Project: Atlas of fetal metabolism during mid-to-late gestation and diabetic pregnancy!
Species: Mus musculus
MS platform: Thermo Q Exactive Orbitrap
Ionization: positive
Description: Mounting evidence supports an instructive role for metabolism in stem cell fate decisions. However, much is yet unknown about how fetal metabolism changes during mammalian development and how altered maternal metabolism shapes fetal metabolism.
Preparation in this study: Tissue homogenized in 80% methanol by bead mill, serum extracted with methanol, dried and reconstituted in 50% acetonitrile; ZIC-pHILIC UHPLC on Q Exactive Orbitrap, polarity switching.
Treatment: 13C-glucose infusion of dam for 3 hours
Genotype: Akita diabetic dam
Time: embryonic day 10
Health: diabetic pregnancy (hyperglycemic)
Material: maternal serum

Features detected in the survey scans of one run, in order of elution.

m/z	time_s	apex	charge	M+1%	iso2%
94.941	1035	1.1e5	-	-	-
143.926	1035	7.5e4	-	-	-
172.919	1035	4.8e4	-	-	-
290.003	1035	1.7e4	-	-	-
288.006	1039	9.2e4	-	-	-
198.922	1039	6.1e4	-	-	-
277.094	1039	5.4e4	-	-	-
89.069	1039	5.1e4	-	-	-
232.040	1039	3.7e4	-	-	-
104.009	1039	2.0e4	-	-	-
112.980	1039	1.3e4	-	-	-
157.979	1046	1.2e4	-	-	-
218.102	1049	5.3e3	-	-	-
118.050	1052	5.6e3	-	-	-
628.732	1056	1.4e4	-	-	-
388.802	1056	1.1e4	-	-	-
728.688	1056	9.9e3	-	-	-
466.776	1056	7.3e3	-	-	-
163.053	1056	4.7e3	-	-	-
488.759	1056	4.1e3	-	-	-
177.085	1056	3.7e3	-	-	-
224.912	1060	2.3e4	-	-	-
590.776	1060	1.7e4	-	-	-
320.835	1060	1.3e4	-	-	-
406.838	1060	1.0e4	-	-	-
212.136	1060	7.2e3	-	-	-
332.841	1060	6.8e3	-	-	-
592.774	1060	6.1e3	-	-	-
450.803	1060	5.6e3	-	-	-
366.820	1064	2.3e4	-	-	-
306.857	1064	2.3e4	-	-	-
238.890	1064	2.1e4	-	-	-
428.821	1064	2.0e4	-	-	-
574.803	1064	1.2e4	-	-	-
208.938	1064	1.1e4	-	-	-
268.863	1064	1.0e4	-	-	-
612.758	1064	9.6e3	-	-	-
316.867	1064	8.2e3	-	-	-
372.828	1064	8.0e3	-	-	-
516.841	1064	7.9e3	-	-	-
